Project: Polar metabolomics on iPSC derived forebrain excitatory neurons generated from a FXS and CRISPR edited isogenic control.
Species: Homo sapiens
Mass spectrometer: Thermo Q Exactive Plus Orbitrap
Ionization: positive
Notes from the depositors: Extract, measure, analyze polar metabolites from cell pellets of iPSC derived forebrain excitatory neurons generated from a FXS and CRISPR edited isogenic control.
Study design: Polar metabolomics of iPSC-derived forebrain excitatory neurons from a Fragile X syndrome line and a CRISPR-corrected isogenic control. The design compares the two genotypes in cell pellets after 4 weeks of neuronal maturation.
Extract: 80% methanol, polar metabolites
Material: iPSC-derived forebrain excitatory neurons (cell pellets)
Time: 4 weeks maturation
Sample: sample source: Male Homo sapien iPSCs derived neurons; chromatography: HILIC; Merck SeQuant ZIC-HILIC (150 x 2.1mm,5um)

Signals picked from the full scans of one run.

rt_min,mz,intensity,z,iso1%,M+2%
8.75,140.986,3.2e4,-,-,-
8.75,167.093,2.7e4,-,-,-
8.78,156.042,1.9e5,-,-,-
8.78,355.042,8.9e4,-,-,-
8.78,72.045,4.9e4,-,-,-
8.78,82.066,4.5e4,-,-,-
8.78,734.569,4.4e4,-,-,-
8.78,175.144,3.6e4,-,-,-
8.78,192.102,3.4e4,-,-,-
8.78,244.098,3.2e4,-,-,-
8.80,157.074,2.1e5,-,-,-
8.80,93.045,2.0e5,-,-,-
8.80,339.065,1.1e5,-,-,-
8.80,232.040,1.0e5,-,-,-
8.80,227.034,9.1e4,-,-,-
8.80,315.158,8.9e4,-,-,-
8.80,275.072,8.8e4,-,-,-
8.80,291.050,8.8e4,-,-,-
8.80,89.108,7.3e4,-,-,-
8.80,82.053,5.6e4,-,-,-
8.80,384.115,4.6e4,-,-,-
8.80,446.167,4.4e4,-,-,-
8.80,172.169,4.3e4,-,-,-
8.80,129.139,3.9e4,-,-,-
8.80,140.107,3.8e4,-,-,-
8.80,199.015,3.6e4,-,-,-
8.80,169.142,3.0e4,-,-,-
8.80,177.139,2.8e4,-,-,-
8.83,333.060,1.7e5,-,-,-
8.83,260.027,1.6e5,-,-,-
8.83,367.059,1.2e5,-,-,-
8.83,212.106,1.0e5,-,-,-
8.83,389.052,1.0e5,-,-,-
8.83,383.037,8.4e4,-,-,-
8.83,266.123,8.0e4,-,-,-
8.83,212.087,7.9e4,-,-,-
8.83,261.121,7.3e4,-,-,-
8.83,212.104,7.0e4,-,-,-
8.83,215.094,6.0e4,-,-,-
8.83,121.076,4.4e4,-,-,-
8.83,154.053,3.9e4,-,-,-
8.83,143.118,3.5e4,-,-,-
8.83,185.128,3.2e4,-,-,-
8.83,144.138,3.2e4,-,-,-
8.85,306.129,4.2e5,1,13,-
8.85,76.040,2.2e5,-,-,-
8.85,317.083,1.9e5,-,-,-
8.85,170.042,1.8e5,-,-,-
8.85,345.077,1.4e5,-,-,-
8.85,198.053,1.2e5,-,-,-
8.85,212.084,1.0e5,-,-,-
8.85,195.003,9.9e4,-,-,-
8.85,131.034,9.8e4,-,-,-
8.85,417.049,7.7e4,-,-,-
8.85,226.037,7.5e4,-,-,-
8.87,171.076,3.3e5,-,-,-
8.87,250.093,2.7e5,-,-,-
8.87,328.111,2.0e5,-,-,-
8.87,361.056,1.5e5,-,-,-
8.87,245.113,1.3e5,-,-,-
8.87,208.064,1.1e5,-,-,-
8.87,85.029,1.0e5,-,-,-
8.87,175.119,9.3e4,-,-,-
8.87,411.033,8.6e4,-,-,-
8.87,395.054,5.4e4,-,-,-
8.87,156.138,5.0e4,-,-,-
8.87,131.047,4.8e4,-,-,-
8.87,137.071,3.4e4,-,-,-
8.87,261.088,3.1e4,-,-,-
8.90,249.108,2.1e5,-,-,-
8.90,298.097,1.5e5,-,-,-
8.90,149.057,1.1e5,-,-,-
8.90,155.081,6.0e4,-,-,-
8.90,431.107,5.2e4,-,-,-
8.90,214.012,4.3e4,-,-,-
8.90,164.074,3.5e4,-,-,-
8.92,158.045,2.6e5,-,-,-
8.92,118.061,2.5e5,-,-,-
8.92,70.066,2.4e5,-,-,-
8.92,124.041,1.2e5,-,-,-
8.92,155.118,1.1e5,-,-,-
8.92,263.049,9.5e4,-,-,-
8.92,184.181,5.6e4,-,-,-
8.92,158.118,5.6e4,-,-,-
8.92,610.232,5.3e4,-,-,-
8.92,135.092,4.0e4,-,-,-
8.92,148.002,2.8e4,-,-,-
8.95,381.103,2.9e5,-,-,-
8.95,403.085,2.5e5,1,23,-
8.95,284.032,2.4e5,-,-,-
8.95,184.055,1.4e5,-,-,-
8.95,421.111,1.3e5,-,-,-
8.95,159.076,1.0e5,-,-,-
8.95,184.104,9.8e4,-,-,-
8.95,176.103,8.3e4,-,-,-
8.95,303.067,4.0e4,-,-,-
8.95,133.101,3.9e4,-,-,-
8.95,148.087,3.7e4,-,-,-
8.97,207.058,3.2e5,-,-,-
8.97,179.154,1.8e5,-,-,-
8.97,99.092,1.3e5,-,-,-
8.97,397.068,9.2e4,-,-,-
8.97,192.138,7.1e4,-,-,-
8.97,369.073,6.5e4,-,-,-
8.97,385.106,6.4e4,-,-,-
8.97,184.027,5.1e4,-,-,-
8.97,548.171,4.8e4,-,-,-
8.99,184.152,2.0e5,-,-,-
8.99,184.096,1.9e5,-,-,-
9.02,286.591,1.3e5,-,-,-
9.02,294.579,1.3e5,-,-,-
9.02,166.026,1.2e5,-,-,-
9.02,378.124,1.2e5,-,-,-
9.02,405.095,7.8e4,-,-,-
9.02,397.103,6.0e4,-,-,-
9.02,97.040,5.6e4,-,-,-
9.04,98.985,3.6e5,-,-,-
9.04,74.024,1.2e5,-,-,-
9.04,297.588,8.4e4,-,-,-
9.04,139.988,8.4e4,-,-,-
9.04,187.001,7.7e4,-,-,-
9.04,411.103,7.1e4,-,-,-
9.04,153.066,6.8e4,-,-,-
9.04,582.210,6.6e4,-,-,-
9.04,171.153,6.5e4,-,-,-
9.06,550.205,3.6e5,1,18,-
9.06,116.034,1.3e5,-,-,-
9.06,140.011,1.2e5,-,-,-
9.06,146.982,1.1e5,-,-,-
9.06,578.078,9.0e4,-,-,-
9.06,572.187,8.4e4,-,-,-
9.06,383.056,7.4e4,-,-,-
9.06,254.044,5.4e4,-,-,-
9.06,394.071,4.9e4,-,-,-
9.06,115.050,4.7e4,-,-,-
9.06,88.087,3.4e4,-,-,-
9.09,578.227,3.8e5,1,28,-
9.09,361.074,2.2e5,-,-,-
9.09,178.009,2.0e5,-,-,-
9.09,308.579,1.6e5,-,-,-
9.09,183.995,1.5e5,-,-,-
9.09,339.080,1.5e5,-,-,-
9.09,355.057,1.3e5,-,-,-
9.09,386.112,9.7e4,-,-,-
9.09,228.028,8.1e4,-,-,-
9.09,375.090,7.9e4,-,-,-
9.09,184.117,7.7e4,-,-,-
9.09,383.079,7.4e4,-,-,-
9.09,138.091,5.9e4,-,-,-
9.09,297.581,5.5e4,-,-,-
9.09,400.113,5.0e4,-,-,-
9.09,134.118,4.3e4,-,-,-
9.09,358.122,3.6e4,-,-,-
9.11,449.088,1.7e5,-,-,-
9.11,184.089,1.3e5,-,-,-
9.11,373.030,8.1e4,-,-,-
9.11,326.014,5.9e4,-,-,-
9.11,473.138,5.7e4,-,-,-
9.11,361.063,4.9e4,-,-,-
9.14,182.085,1.0e5,-,-,-
9.14,203.047,8.7e4,-,-,-
9.14,213.018,6.3e4,-,-,-
9.14,209.033,5.0e4,-,-,-
9.14,132.056,3.0e4,-,-,-
9.16,185.071,3.1e5,-,-,-
9.16,600.208,1.0e5,-,-,-
9.16,265.079,9.7e4,-,-,-
9.16,199.990,5.4e4,-,-,-
9.16,262.013,5.0e4,-,-,-
9.16,219.023,4.7e4,-,-,-
9.16,105.074,4.1e4,-,-,-
9.19,114.066,4.5e5,-,-,-
9.19,228.037,2.0e5,-,-,-
9.19,628.230,1.3e5,-,-,-
9.19,495.120,1.1e5,-,-,-
9.19,433.116,7.7e4,-,-,-
9.19,281.057,7.2e4,-,-,-
9.19,423.182,5.4e4,-,-,-
9.19,104.104,4.6e4,-,-,-
9.19,227.103,3.3e4,-,-,-
9.19,208.170,3.1e4,-,-,-
9.21,656.252,6.6e4,-,-,-
9.21,180.044,5.4e4,-,-,-
9.21,199.015,2.9e4,-,-,-
9.21,167.090,2.6e4,-,-,-
9.23,212.084,8.1e4,-,-,-
9.23,118.082,7.6e4,-,-,-
9.23,278.087,6.7e4,-,-,-
9.23,228.196,4.4e4,-,-,-
9.23,197.129,3.4e4,-,-,-
9.23,108.056,3.4e4,-,-,-
9.23,168.066,3.1e4,-,-,-
9.26,428.036,2.0e5,-,-,-
9.26,296.097,9.9e4,-,-,-
9.26,461.139,9.2e4,-,-,-
9.26,511.096,6.7e4,-,-,-
9.26,220.040,5.2e4,-,-,-
9.26,168.077,4.8e4,-,-,-
9.26,286.028,4.8e4,-,-,-
9.26,107.061,4.8e4,-,-,-
9.26,417.091,4.2e4,-,-,-
9.26,192.138,3.7e4,-,-,-
9.26,185.128,3.0e4,-,-,-
9.26,252.159,2.2e4,-,-,-
9.28,234.025,8.4e4,-,-,-
9.28,630.071,6.9e4,-,-,-
9.28,237.996,5.5e4,-,-,-
9.28,548.171,4.5e4,-,-,-
9.28,439.073,4.0e4,-,-,-
9.28,96.064,4.0e4,-,-,-
9.28,450.018,3.4e4,-,-,-
9.31,204.087,1.3e5,-,-,-
9.31,216.014,1.1e5,-,-,-
9.31,245.113,9.2e4,-,-,-
9.31,576.193,7.5e4,-,-,-
9.31,302.005,4.2e4,-,-,-
9.31,192.033,4.1e4,-,-,-
9.31,137.082,3.9e4,-,-,-
9.33,111.056,3.1e5,1,9,-
9.33,87.100,2.6e5,-,-,-
9.33,178.059,2.0e5,-,-,-
9.33,132.077,1.8e5,-,-,-
9.33,112.051,1.4e5,-,-,-
9.33,236.073,9.0e4,-,-,-
9.33,136.048,9.0e4,-,-,-
9.33,221.186,6.0e4,-,-,-
9.33,203.175,4.2e4,-,-,-
9.33,154.097,3.5e4,-,-,-
9.33,135.081,2.7e4,-,-,-
9.33,131.082,2.4e4,-,-,-
9.35,128.954,3.4e5,-,-,-
9.35,608.089,1.1e5,-,-,-
9.35,138.055,8.7e4,-,-,-
9.35,118.082,6.6e4,-,-,-
9.35,82.014,6.5e4,-,-,-
9.35,186.944,5.0e4,-,-,-
9.35,324.059,4.6e4,-,-,-
9.35,144.927,4.5e4,-,-,-
9.35,197.008,4.1e4,-,-,-
9.35,253.023,3.7e4,-,-,-
9.35,245.074,3.5e4,-,-,-
9.35,150.103,3.0e4,-,-,-
9.35,149.060,2.7e4,-,-,-
9.35,234.918,2.4e4,-,-,-
9.38,202.922,8.4e4,-,-,-
9.38,166.064,5.1e4,-,-,-
9.38,133.105,4.3e4,-,-,-
9.38,156.981,3.9e4,-,-,-
9.38,287.061,3.9e4,-,-,-
9.38,73.085,3.1e4,-,-,-
9.38,170.118,2.7e4,-,-,-
9.38,652.052,2.5e4,-,-,-
9.38,275.175,1.9e4,-,-,-
9.40,118.091,6.9e4,-,-,-
9.40,122.007,6.4e4,-,-,-
9.40,96.958,5.9e4,-,-,-
9.40,214.969,4.5e4,-,-,-
9.40,164.930,4.1e4,-,-,-
9.40,126.103,3.7e4,-,-,-
9.40,171.959,3.6e4,-,-,-
9.40,140.021,3.4e4,-,-,-
9.40,149.071,3.0e4,-,-,-
9.40,82.066,2.7e4,-,-,-
9.40,95.086,2.7e4,-,-,-
9.40,179.093,2.2e4,-,-,-
9.43,164.067,2.6e5,-,-,-
9.43,141.051,1.4e5,-,-,-
9.43,120.972,3.9e4,-,-,-
9.43,151.035,2.4e4,-,-,-
9.43,170.093,2.4e4,-,-,-
9.45,128.954,4.1e5,-,-,-
9.45,157.988,9.4e4,-,-,-
9.45,137.984,9.2e4,-,-,-
9.45,162.929,5.2e4,-,-,-
9.45,136.950,4.9e4,-,-,-
9.45,89.108,4.4e4,-,-,-
9.45,155.982,2.9e4,-,-,-
9.45,87.094,2.7e4,-,-,-
9.45,116.002,2.3e4,-,-,-
9.48,97.992,3.6e5,-,-,-
9.48,252.048,7.6e4,-,-,-
9.48,71.074,7.5e4,-,-,-
9.48,118.123,3.9e4,-,-,-
9.48,261.121,3.9e4,-,-,-
9.48,195.974,3.7e4,-,-,-
9.48,199.108,2.9e4,-,-,-
9.48,143.049,2.4e4,-,-,-
9.48,83.050,2.3e4,-,-,-
9.50,239.014,1.2e5,-,-,-
9.50,245.015,4.3e4,-,-,-
9.50,128.082,4.1e4,-,-,-
9.50,283.165,2.8e4,-,-,-
9.50,186.112,2.0e4,-,-,-
9.52,365.105,1.3e5,-,-,-
9.52,207.972,9.4e4,-,-,-
9.52,405.199,4.4e4,-,-,-
9.52,157.028,3.4e4,-,-,-
9.52,182.024,3.3e4,-,-,-
9.52,112.112,3.2e4,-,-,-
9.52,198.124,2.2e4,-,-,-
9.55,95.061,4.3e5,-,-,-
9.55,185.990,3.7e5,-,-,-
9.55,111.056,3.6e5,-,-,-
9.55,205.022,8.2e4,-,-,-
9.55,241.985,7.8e4,-,-,-
9.55,221.000,7.6e4,-,-,-
9.55,347.074,7.3e4,-,-,-
9.55,348.991,6.8e4,-,-,-
9.55,156.083,6.1e4,-,-,-
9.55,216.066,5.8e4,-,-,-
9.55,369.056,4.7e4,-,-,-
9.55,326.997,4.6e4,-,-,-
9.55,124.938,4.3e4,-,-,-
9.55,171.088,3.6e4,-,-,-
9.55,169.072,3.5e4,-,-,-
9.55,118.099,2.8e4,-,-,-
9.55,170.065,2.8e4,-,-,-
9.55,241.031,2.6e4,-,-,-
9.55,118.073,2.2e4,-,-,-
9.57,327.009,2.1e5,-,-,-
9.57,157.074,1.1e5,-,-,-
9.57,343.012,1.1e5,-,-,-
9.57,231.097,9.4e4,-,-,-
9.57,232.140,7.3e4,-,-,-
9.57,364.994,6.2e4,-,-,-
9.57,205.035,6.2e4,-,-,-
9.57,156.070,5.7e4,-,-,-
9.57,262.026,5.5e4,-,-,-
9.57,446.033,4.4e4,-,-,-
9.57,312.178,4.3e4,-,-,-
9.57,246.049,4.2e4,-,-,-
9.57,262.151,4.1e4,-,-,-
9.57,375.096,3.6e4,-,-,-
9.57,206.025,2.9e4,-,-,-
9.57,320.992,2.8e4,-,-,-
9.60,305.027,4.5e5,-,-,-
9.60,120.966,1.7e5,-,-,-
9.60,395.161,1.4e5,-,-,-
9.60,446.046,1.0e5,-,-,-
9.60,277.139,6.9e4,-,-,-
9.60,468.029,6.6e4,-,-,-
9.60,325.092,6.4e4,-,-,-
9.60,466.020,6.3e4,-,-,-
9.60,402.991,5.6e4,-,-,-
9.60,462.011,5.3e4,-,-,-
9.60,302.999,4.4e4,-,-,-
9.60,488.002,3.6e4,-,-,-
9.60,152.107,3.5e4,-,-,-
9.60,150.091,2.9e4,-,-,-
9.60,84.064,2.7e4,-,-,-
9.60,184.097,2.6e4,-,-,-
9.60,163.098,2.4e4,-,-,-
9.60,130.098,2.3e4,-,-,-
9.62,424.064,2.3e5,-,-,-
9.62,353.114,1.1e5,-,-,-
9.62,220.003,7.1e4,-,-,-
9.62,418.969,3.9e4,-,-,-
9.62,318.977,3.3e4,-,-,-
9.62,544.010,3.2e4,-,-,-
9.62,137.046,2.5e4,-,-,-
9.62,153.066,2.4e4,-,-,-
9.65,214.083,1.5e5,-,-,-
9.65,565.083,6.8e4,-,-,-
9.65,323.108,6.1e4,-,-,-
9.65,444.960,4.9e4,-,-,-
9.65,375.927,4.1e4,-,-,-
9.65,101.116,3.9e4,-,-,-
9.65,283.967,3.7e4,-,-,-
9.65,116.062,3.4e4,-,-,-
9.65,123.092,3.2e4,-,-,-
9.65,392.112,2.7e4,-,-,-
9.67,422.978,9.6e4,-,-,-
9.67,299.970,6.8e4,-,-,-
9.67,589.029,6.0e4,-,-,-
9.67,401.918,4.8e4,-,-,-
9.67,457.926,4.7e4,-,-,-
9.67,500.968,4.6e4,-,-,-
9.67,215.094,3.9e4,-,-,-
9.67,115.050,3.7e4,-,-,-
9.67,516.946,3.4e4,-,-,-
9.67,166.097,3.1e4,-,-,-
9.67,192.102,2.2e4,-,-,-
9.67,161.993,2.1e4,-,-,-
9.67,158.165,1.8e4,-,-,-
9.69,545.987,1.2e5,-,-,-
9.69,567.969,6.0e4,-,-,-
9.69,473.904,3.8e4,-,-,-
9.69,188.129,3.3e4,-,-,-
9.69,119.049,2.5e4,-,-,-
9.69,195.113,2.5e4,-,-,-
9.69,81.070,2.5e4,-,-,-
9.69,241.179,2.4e4,-,-,-
9.72,132.102,4.4e5,-,-,-
9.72,502.945,1.7e5,-,-,-
9.72,252.144,4.1e4,-,-,-
9.72,228.123,4.1e4,-,-,-
9.72,181.097,3.7e4,-,-,-
9.72,142.021,3.3e4,-,-,-
9.74,111.056,3.5e5,-,-,-
9.74,524.927,8.8e4,-,-,-
